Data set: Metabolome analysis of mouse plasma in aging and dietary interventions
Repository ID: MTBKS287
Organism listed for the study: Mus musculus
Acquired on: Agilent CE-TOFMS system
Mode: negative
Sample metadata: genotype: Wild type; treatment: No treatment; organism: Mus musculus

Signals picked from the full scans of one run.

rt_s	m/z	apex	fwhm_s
838	61.372	2.0e3	6
838	121.483	1.7e3	4
838	92.627	1.5e3	5
839	120.383	4.1e3	7
839	121.175	2.3e3	3
839	61.126	2.5e3	7
840	60.527	3.7e3	5
840	61.915	1.3e3	6
841	124.036	2.0e3	13
841	65.999	1.4e3	6
841	60.166	6.7e3	11
841	60.292	5.4e3	3
842	62.028	2.3e3	7
843	194.989	2.4e3	7
843	137.043	2.0e3	13
845	120.427	4.1e3	9
845	94.014	4.3e3	4
845	120.856	2.4e3	3
845	62.103	1.4e3	6
846	121.547	1.7e3	6
846	61.646	1.5e3	4
847	119.802	8.9e3	10
847	60.478	4.1e3	6
847	123.992	1.8e3	11
847	117.946	1.4e3	5
848	59.828	9.2e3	6
848	60.166	6.9e3	13
848	121.554	1.6e3	7
848	62.057	1.5e3	7
849	94.017	4.1e3	9
849	60.129	8.3e3	9
849	72.993	1.5e3	19
850	106.025	1.7e3	4
851	118.273	2.0e3	5
851	106.021	1.8e3	9
851	121.842	1.4e3	5
852	60.211	6.1e3	9
852	89.027	4.8e3	7
852	118.299	2.0e3	5
852	118.691	1.7e3	5
852	61.691	1.5e3	5
853	60.184	6.8e3	15
853	60.713	3.0e3	5
853	121.714	1.4e3	5
853	60.112	8.7e3	11
853	94.990	1.9e3	13
854	60.333	5.0e3	5
854	92.291	3.3e3	6
854	91.036	1.4e3	6
855	61.217	2.3e3	7
855	60.401	4.6e3	11
855	58.762	4.2e3	6
855	121.253	2.0e3	5
855	118.628	1.8e3	7
856	144.990	2.4e3	11
856	124.035	2.0e3	8
856	118.921	1.7e3	6
857	119.988	6.2e3	7
857	120.587	3.4e3	9
857	60.672	3.2e3	7
857	120.824	2.7e3	5
857	62.029	2.5e3	14
857	61.431	1.8e3	6
857	666.024	1.5e3	84
857	58.918	3.9e3	3
857	144.995	2.5e3	68
857	118.312	1.8e3	11
857	150.048	1.6e3	13
858	60.890	2.4e3	5
858	120.932	2.4e3	7
858	121.432	1.9e3	5
858	77.022	1.4e3	21
859	94.992	1.9e3	7
859	60.763	3.0e3	3
859	65.998	1.4e3	17
860	92.161	9.8e3	4
860	58.820	4.3e3	3
860	58.785	4.3e3	10
860	152.059	1.7e3	29
861	122.046	2.4e3	5
861	61.381	1.9e3	6
861	91.036	1.7e3	11
861	121.849	1.4e3	7
861	58.656	4.0e3	6
862	61.281	2.2e3	5
863	120.677	3.1e3	3
863	137.047	2.1e3	19
863	118.691	1.6e3	4
863	118.248	1.8e3	7
863	106.021	1.7e3	10
864	118.198	1.9e3	7
865	134.047	2.3e3	5
865	61.208	2.2e3	7
865	58.972	4.4e3	8
865	61.090	3.0e3	11
866	120.173	7.2e3	9
866	118.603	1.8e3	6
866	118.831	1.5e3	5
867	60.338	5.0e3	7
867	60.650	3.1e3	5
868	89.024	3.0e3	5
868	120.804	2.8e3	5
869	152.064	1.8e3	11
869	194.984	2.7e3	37
870	60.799	2.8e3	6
870	92.425	2.4e3	8
871	60.256	5.8e3	6
871	60.536	3.7e3	10
871	92.403	2.4e3	7
871	121.252	2.1e3	5
872	115.038	2.2e3	11
872	194.988	2.7e3	18
873	124.035	2.0e3	23
874	58.981	4.0e3	5
874	123.993	1.7e3	13
874	61.568	1.6e3	3
874	72.995	1.4e3	50
874	120.173	6.9e3	4
874	682.023	1.5e3	44
875	60.147	7.2e3	5
876	62.032	2.4e3	5
876	120.351	4.7e3	5
876	120.383	4.4e3	11
876	121.272	2.1e3	7
877	92.162	5.6e3	5
877	58.838	4.2e3	10
877	118.818	1.5e3	7
878	58.972	4.3e3	4
878	94.018	4.1e3	5
878	94.991	2.0e3	45
879	60.201	6.5e3	5
879	92.268	3.5e3	7
879	60.786	2.9e3	4
879	120.958	2.3e3	5
879	61.390	2.0e3	5
881	58.937	4.7e3	5
881	121.188	2.3e3	5
882	60.600	3.4e3	3
882	121.637	1.5e3	5
883	62.089	1.4e3	5
884	60.536	3.7e3	5
884	121.714	1.5e3	5
884	58.740	4.1e3	5
884	60.690	3.1e3	6
884	118.577	1.7e3	6
884	61.682	1.5e3	4
885	60.112	8.5e3	6
885	118.166	1.9e3	5
885	121.464	1.8e3	9
885	121.637	1.5e3	5
886	120.447	4.0e3	5
886	62.029	2.3e3	3
886	91.035	1.4e3	6
886	155.005	3.4e3	15
887	106.021	1.7e3	8
888	120.779	2.8e3	5
888	89.024	2.3e3	6
888	118.122	1.9e3	7
888	77.022	1.4e3	9
889	60.206	6.3e3	7
889	58.941	4.4e3	6
889	120.491	3.9e3	5
890	59.896	8.4e3	4
890	59.950	7.5e3	7
890	119.988	6.0e3	3
890	121.939	1.3e3	9
890	60.184	6.6e3	19
890	118.507	2.0e3	4
891	120.204	6.7e3	7
891	150.048	1.5e3	23
891	61.728	1.4e3	5
892	187.006	5.4e3	9
892	118.312	1.8e3	10
892	120.830	2.6e3	7
892	121.419	1.7e3	9
893	58.918	4.0e3	6
895	92.162	5.6e3	9
896	60.292	5.5e3	10
896	89.024	1.8e3	6
896	121.611	1.7e3	5
896	65.997	1.6e3	25
897	92.132	1.0e4	16
897	58.595	3.6e3	7
897	120.632	3.2e3	8
897	61.564	1.6e3	7
898	118.616	1.7e3	3
900	120.408	4.2e3	4
900	682.029	1.5e3	21
900	119.924	6.9e3	4
900	61.637	1.6e3	5
901	94.015	4.9e3	45
901	61.112	2.6e3	4
901	61.728	1.5e3	6
902	119.988	6.1e3	9
902	60.487	4.1e3	5
902	118.009	1.9e3	7
902	118.539	1.8e3	6
902	118.921	1.8e3	4
903	59.931	7.9e3	8
903	120.274	5.2e3	4
